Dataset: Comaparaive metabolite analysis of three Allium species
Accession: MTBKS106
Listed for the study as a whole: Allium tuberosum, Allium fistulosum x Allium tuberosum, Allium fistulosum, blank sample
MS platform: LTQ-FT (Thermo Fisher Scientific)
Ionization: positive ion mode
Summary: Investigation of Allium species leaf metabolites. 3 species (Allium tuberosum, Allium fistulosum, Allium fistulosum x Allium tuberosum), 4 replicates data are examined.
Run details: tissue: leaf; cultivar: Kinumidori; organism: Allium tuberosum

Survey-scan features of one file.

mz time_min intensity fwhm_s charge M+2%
178.053 7.64 1.6e4 21 - -
329.007 7.67 9.1e4 101 - -
195.088 7.67 3.4e4 50 - -
379.038 7.70 3.7e4 42 - -
609.300 7.72 2.1e4 175 - -
647.026 7.72 2.0e4 13 - -
210.061 7.75 1.1e5 8 - -
683.919 7.75 2.0e4 35 - -
207.159 7.75 1.6e4 23 - -
380.032 7.78 8.6e4 119 1 -
599.058 7.78 2.7e4 17 - -
875.947 7.81 6.1e4 38 1 -
436.985 7.81 4.1e4 42 - -
619.057 7.81 2.7e4 38 - -
315.093 7.81 2.5e4 8 - -
1014.055 7.81 2.2e4 28 - -
1103.701 7.81 2.0e4 35 - -
630.000 7.83 7.9e4 42 - -
1207.085 7.83 2.3e4 33 - -
234.061 7.83 1.8e4 10 - -
1066.965 7.83 1.7e4 8 - -
601.047 7.86 3.0e4 45 - -
1067.974 7.86 2.9e4 28 - -
437.983 7.86 2.1e4 58 - -
404.035 7.86 2.0e4 17 - -
438.967 7.86 1.8e4 20 - -
235.181 7.89 8.5e4 5 - -
249.206 7.89 6.7e4 39 - -
521.034 7.89 2.2e4 32 - -
604.039 7.89 1.9e4 22 - -
198.185 7.89 1.8e4 17 - -
625.276 7.89 1.6e4 40 - -
423.017 7.92 7.4e4 42 - -
1206.082 7.92 4.8e4 28 - -
438.986 7.92 4.3e4 27 1 -
700.563 7.92 3.1e4 18 - -
612.082 7.92 2.9e4 38 - -
786.142 7.92 2.5e4 27 - -
315.093 7.92 2.5e4 43 - -
437.978 7.92 2.5e4 42 - -
230.990 7.94 1.1e5 17 - -
648.079 7.94 2.6e4 53 - -
822.027 7.94 1.9e4 32 - -
822.040 7.94 1.6e4 13 - -
1208.089 7.94 1.5e4 15 - -
796.076 7.97 3.2e4 18 2 -
178.053 7.97 1.8e4 17 - -
210.061 8.00 1.1e5 8 - -
249.206 8.00 6.9e4 12 - -
402.088 8.00 6.3e4 40 - -
700.061 8.00 4.6e4 28 - -
385.061 8.00 2.7e4 27 - -
599.058 8.00 2.3e4 18 - -
604.048 8.03 6.8e4 28 2 -
824.039 8.03 4.1e4 28 - -
234.061 8.03 3.5e4 27 - -
708.095 8.03 2.7e4 30 - -
438.971 8.03 2.6e4 27 - -
804.110 8.03 1.9e4 15 - -
480.007 8.03 1.7e4 43 - -
409.019 8.06 5.2e4 60 - -
619.044 8.06 2.9e4 60 - -
500.048 8.06 2.3e4 30 - -
308.021 8.06 2.1e4 10 - -
376.043 8.06 1.9e4 20 - -
376.032 8.06 1.5e4 38 - -
647.076 8.08 1.1e5 65 - -
178.053 8.08 2.8e4 10 - -
508.035 8.08 2.8e4 23 - -
801.308 8.08 2.3e4 35 - -
198.185 8.08 1.9e4 13 - -
204.087 8.08 1.6e4 27 - -
230.990 8.11 7.9e4 33 - -
839.103 8.11 2.6e4 48 - -
516.068 8.11 2.3e4 27 - -
612.584 8.11 2.0e4 27 - -
438.967 8.11 1.7e4 37 - -
193.034 8.14 2.2e4 27 - -
404.035 8.14 1.7e4 25 - -
370.080 8.20 2.6e4 27 - -
1102.699 8.22 5.0e4 141 - -
333.986 8.22 3.8e4 50 - -
195.088 8.22 3.3e4 13 - -
210.061 8.25 9.8e4 23 - -
906.429 8.28 5.3e4 75 2 -
438.987 8.28 3.3e4 8 - -
178.053 8.28 3.2e4 12 - -
646.068 8.28 3.2e4 64 - -
376.043 8.28 2.0e4 13 - -
617.115 8.28 1.6e4 23 - -
198.185 8.31 1.8e4 17 - -
609.291 8.36 4.2e4 37 - -
380.975 8.36 2.7e4 23 - -
801.307 8.36 1.7e4 8 - -
249.206 8.39 5.7e4 44 - -
294.264 8.39 3.3e4 85 - -
465.127 8.39 1.9e4 54 - -
455.048 8.42 3.7e4 69 - -
464.130 8.42 1.6e4 83 - -
178.053 8.45 3.3e4 18 - -
